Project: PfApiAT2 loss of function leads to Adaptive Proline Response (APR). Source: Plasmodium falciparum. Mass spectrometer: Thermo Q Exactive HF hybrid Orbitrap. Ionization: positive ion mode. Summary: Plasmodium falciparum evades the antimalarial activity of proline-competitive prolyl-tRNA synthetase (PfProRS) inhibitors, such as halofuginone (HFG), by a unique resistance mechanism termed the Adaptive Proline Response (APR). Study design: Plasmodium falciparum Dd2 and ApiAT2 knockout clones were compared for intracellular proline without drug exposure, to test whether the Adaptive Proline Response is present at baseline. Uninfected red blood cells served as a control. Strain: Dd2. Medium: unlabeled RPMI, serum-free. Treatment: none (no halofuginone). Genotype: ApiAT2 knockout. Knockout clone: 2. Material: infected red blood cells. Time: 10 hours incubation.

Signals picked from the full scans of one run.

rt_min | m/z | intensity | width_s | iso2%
8.25 | 164.930 | 6.5e5 | 3 | -
8.25 | 275.097 | 5.9e5 | 3 | -
8.25 | 309.035 | 5.3e5 | 2 | -
8.25 | 180.904 | 4.6e5 | 4 | -
8.25 | 561.143 | 2.8e5 | 3 | -
8.25 | 434.125 | 1.9e6 | 3 | -
8.25 | 249.108 | 1.6e6 | 5 | -
8.25 | 191.982 | 1.3e6 | 4 | -
8.25 | 412.142 | 8.9e5 | 3 | -
8.25 | 279.993 | 5.7e5 | 3 | -
8.25 | 365.067 | 5.1e5 | 2 | -
8.25 | 158.922 | 4.4e5 | 5 | -
8.25 | 193.983 | 4.0e5 | 2 | -
8.25 | 417.038 | 4.0e5 | 3 | -
8.25 | 329.027 | 3.9e5 | 3 | -
8.25 | 381.040 | 3.4e5 | 4 | -
8.25 | 583.125 | 3.1e5 | 3 | -
8.25 | 571.169 | 4.4e5 | 2 | -
8.25 | 446.080 | 3.4e5 | 4 | -
8.25 | 71.062 | 3.2e5 | 4 | -
8.25 | 337.035 | 3.1e5 | 4 | -
8.26 | 271.090 | 4.1e5 | 5 | -
8.26 | 312.191 | 5.0e5 | 5 | -
8.26 | 225.121 | 3.2e5 | 3 | -
8.27 | 241.095 | 4.4e5 | 3 | -
8.27 | 119.078 | 2.7e5 | 5 | -
8.27 | 227.102 | 7.2e5 | 3 | -
8.28 | 203.139 | 2.5e6 | 3 | -
8.28 | 214.079 | 3.9e5 | 4 | -
8.28 | 104.107 | 2.9e6 | 1 | -
8.29 | 385.128 | 1.6e6 | 4 | -
8.29 | 284.331 | 1.4e6 | 19 | -
8.29 | 368.116 | 1.1e6 | 3 | -
8.29 | 407.110 | 4.1e5 | 3 | -
8.29 | 192.123 | 4.0e5 | 4 | -
8.29 | 505.161 | 3.6e5 | 3 | -
8.29 | 384.090 | 3.2e5 | 3 | -
8.29 | 423.084 | 3.1e5 | 2 | -
8.30 | 214.098 | 2.7e5 | 2 | -
8.30 | 123.081 | 3.9e5 | 13 | -
8.31 | 214.100 | 3.0e5 | 4 | -
8.31 | 124.082 | 2.7e5 | 2 | -
8.32 | 439.153 | 1.3e6 | 2 | -
8.32 | 247.045 | 1.0e6 | 5 | -
8.32 | 234.108 | 4.8e5 | 4 | -
8.32 | 83.060 | 4.1e5 | 4 | -
8.32 | 186.213 | 3.9e5 | 7 | -
8.32 | 403.181 | 2.9e5 | 4 | -
8.33 | 247.153 | 1.2e6 | 6 | -
8.33 | 247.177 | 9.0e5 | 6 | -
8.33 | 417.171 | 6.6e5 | 3 | -
8.33 | 165.113 | 6.5e5 | 6 | -
8.33 | 247.183 | 4.3e5 | 5 | -
8.33 | 214.079 | 3.8e5 | 4 | -
8.33 | 263.019 | 3.7e5 | 4 | -
8.33 | 647.235 | 3.2e5 | 2 | -
8.33 | 124.082 | 2.9e5 | 3 | -
8.33 | 188.105 | 1.4e6 | 3 | -
8.33 | 186.113 | 1.2e6 | 4 | -
8.33 | 455.128 | 8.2e5 | 3 | -
8.33 | 122.097 | 6.8e5 | 5 | -
8.33 | 249.166 | 4.7e5 | 7 | -
8.33 | 134.118 | 3.0e5 | 4 | -
8.33 | 471.101 | 2.8e5 | 3 | -
8.33 | 425.206 | 2.7e5 | 2 | -
8.35 | 249.173 | 1.2e6 | 6 | -
8.35 | 118.086 | 5.7e5 | 8 | -
8.35 | 214.100 | 3.4e5 | 2 | -
8.35 | 230.096 | 1.2e6 | 3 | -
8.35 | 83.060 | 3.5e5 | 1 | -
8.36 | 118.123 | 3.1e5 | 4 | -
8.37 | 268.051 | 2.9e6 | 3 | 10
8.37 | 206.140 | 1.9e6 | 6 | -
8.37 | 146.165 | 7.5e5 | 6 | -
8.37 | 252.077 | 5.5e5 | 3 | -
8.37 | 125.084 | 4.8e5 | 5 | -
8.37 | 306.129 | 4.1e5 | 3 | -
8.37 | 190.107 | 8.3e5 | 3 | -
8.37 | 132.077 | 3.0e6 | 2 | -
8.38 | 90.977 | 2.9e5 | 12 | -
8.39 | 215.089 | 3.0e5 | 17 | -
8.39 | 214.078 | 3.2e5 | 3 | -
8.42 | 207.207 | 7.0e5 | 4 | -
8.42 | 471.292 | 2.8e5 | 2 | -
8.42 | 243.183 | 3.2e6 | 3 | 36
8.43 | 324.116 | 2.7e5 | 5 | -
8.43 | 106.114 | 1.1e6 | 5 | -
8.44 | 423.317 | 6.2e5 | 3 | -
8.44 | 324.058 | 3.5e5 | 8 | -
8.45 | 302.134 | 2.3e6 | 4 | -
8.45 | 104.079 | 8.0e5 | 3 | -
8.45 | 171.036 | 2.8e5 | 2 | -
8.45 | 136.048 | 1.4e6 | 3 | -
8.45 | 152.022 | 5.9e5 | 4 | -
8.45 | 239.100 | 4.8e5 | 4 | -
8.45 | 329.181 | 4.3e5 | 4 | -
8.46 | 263.146 | 6.3e5 | 2 | -
8.46 | 285.128 | 3.6e5 | 2 | -
8.46 | 126.128 | 2.7e5 | 6 | -
8.46 | 154.058 | 2.6e6 | 3 | -
8.46 | 118.065 | 9.3e5 | 40 | -
8.46 | 343.197 | 1.6e6 | 3 | -
8.46 | 90.055 | 7.1e5 | 4 | -
8.46 | 133.074 | 6.5e5 | 3 | -
8.46 | 318.165 | 4.5e5 | 3 | -
8.46 | 172.031 | 4.4e5 | 4 | -
8.48 | 123.081 | 5.8e5 | 9 | -
8.49 | 102.128 | 1.8e6 | 9 | -
8.50 | 70.065 | 7.9e5 | 1 | -
8.50 | 186.213 | 3.7e5 | 5 | -
8.50 | 215.088 | 3.1e5 | 5 | -
8.51 | 291.077 | 6.0e5 | 3 | -
8.51 | 275.103 | 2.8e5 | 3 | -
8.52 | 253.121 | 1.1e6 | 3 | -
8.52 | 156.029 | 4.1e5 | 5 | -
8.52 | 102.128 | 2.0e6 | 3 | -
8.52 | 70.065 | 8.9e5 | 4 | -
8.52 | 213.048 | 7.8e5 | 4 | -
8.52 | 173.056 | 7.6e5 | 5 | -
8.52 | 170.092 | 5.1e5 | 5 | -
8.52 | 186.213 | 4.5e5 | 6 | -
8.53 | 134.045 | 1.1e6 | 2 | -
8.54 | 105.110 | 1.5e6 | 2 | -
8.54 | 203.219 | 2.8e5 | 73 | -
8.56 | 198.053 | 1.5e6 | 4 | -
8.56 | 219.145 | 9.0e5 | 4 | -
8.56 | 182.079 | 4.8e5 | 4 | -
8.57 | 124.087 | 2.9e6 | 3 | -
8.57 | 261.088 | 3.0e5 | 12 | -
8.58 | 102.128 | 2.1e6 | 4 | -
8.58 | 216.063 | 1.7e6 | 3 | -
8.58 | 146.165 | 1.3e6 | 10 | -
8.58 | 118.086 | 1.3e6 | 3 | -
8.58 | 70.065 | 1.1e6 | 2 | -
8.58 | 144.982 | 9.8e5 | 21 | -
8.58 | 123.081 | 7.1e5 | 6 | -
8.58 | 146.980 | 4.6e5 | 21 | -
8.58 | 238.045 | 4.1e5 | 3 | -
8.58 | 114.092 | 4.0e5 | 70 | -
8.58 | 149.023 | 3.6e5 | 23 | -
8.58 | 342.165 | 3.2e5 | 4 | -
8.58 | 285.334 | 3.1e5 | 43 | -
8.58 | 143.154 | 3.1e5 | 53 | -
8.58 | 230.140 | 2.7e5 | 35 | -
8.60 | 83.060 | 4.0e5 | 124 | -
8.60 | 203.103 | 1.3e6 | 4 | -
8.60 | 186.230 | 4.9e5 | 18 | -
8.60 | 112.051 | 4.1e5 | 7 | -
8.61 | 70.065 | 7.5e5 | 7 | -
8.61 | 214.100 | 4.1e5 | 18 | -
8.61 | 173.092 | 3.0e6 | 4 | -
8.61 | 163.123 | 5.5e5 | 4 | -
8.62 | 248.087 | 1.1e6 | 6 | -
8.62 | 130.086 | 7.5e5 | 20 | -
8.62 | 186.981 | 6.0e5 | 15 | 18
8.62 | 139.988 | 5.5e5 | 13 | -
8.62 | 72.081 | 2.7e5 | 2 | -
8.62 | 102.128 | 1.6e6 | 2 | -
8.63 | 124.087 | 2.4e6 | 12 | -
8.63 | 123.081 | 6.7e5 | 19 | -
8.63 | 140.996 | 5.3e5 | 13 | -
8.63 | 145.954 | 3.8e5 | 14 | -
8.64 | 161.969 | 4.7e5 | 17 | -
8.65 | 184.986 | 1.7e6 | 15 | -
8.65 | 128.019 | 1.2e6 | 1 | -
8.65 | 118.065 | 8.3e5 | 4 | -
8.65 | 143.959 | 8.2e5 | 17 | -
8.65 | 181.988 | 3.0e5 | 31 | -
8.67 | 255.101 | 3.3e5 | 5 | -
8.67 | 126.128 | 2.6e5 | 26 | -
8.67 | 276.155 | 8.4e5 | 3 | -
8.67 | 72.081 | 3.1e5 | 1 | -
8.67 | 440.139 | 2.7e5 | 8 | -
8.68 | 262.128 | 2.0e6 | 4 | 2
8.68 | 112.006 | 6.3e5 | 1 | -
8.68 | 359.156 | 5.2e5 | 3 | -
8.71 | 82.014 | 9.3e5 | 2 | -
8.71 | 72.081 | 3.0e5 | 2 | -
8.71 | 83.536 | 2.7e5 | 5 | -
8.71 | 218.983 | 4.9e5 | 5 | -
8.71 | 202.144 | 2.9e5 | 7 | -
8.72 | 100.024 | 6.1e5 | 6 | -
8.72 | 186.213 | 4.4e5 | 15 | -
8.72 | 215.088 | 3.3e5 | 5 | -
8.72 | 71.029 | 3.2e5 | 4 | -
8.72 | 148.027 | 3.0e5 | 5 | -
8.72 | 193.170 | 2.9e5 | 3 | -
8.72 | 146.030 | 1.8e6 | 4 | -
8.72 | 82.014 | 1.2e6 | 1 | -
8.72 | 268.960 | 8.7e5 | 5 | -
8.72 | 170.046 | 4.2e5 | 2 | -
8.72 | 301.150 | 3.9e5 | 4 | -
8.72 | 186.228 | 3.6e5 | 4 | -
8.72 | 288.289 | 2.7e5 | 34 | -
8.73 | 94.045 | 2.1e6 | 3 | -
8.73 | 192.062 | 1.4e6 | 8 | -
8.73 | 203.007 | 9.9e5 | 6 | 14
8.73 | 123.041 | 8.8e5 | 2 | -
8.73 | 179.991 | 6.7e5 | 7 | -
8.73 | 291.976 | 6.3e5 | 5 | 41
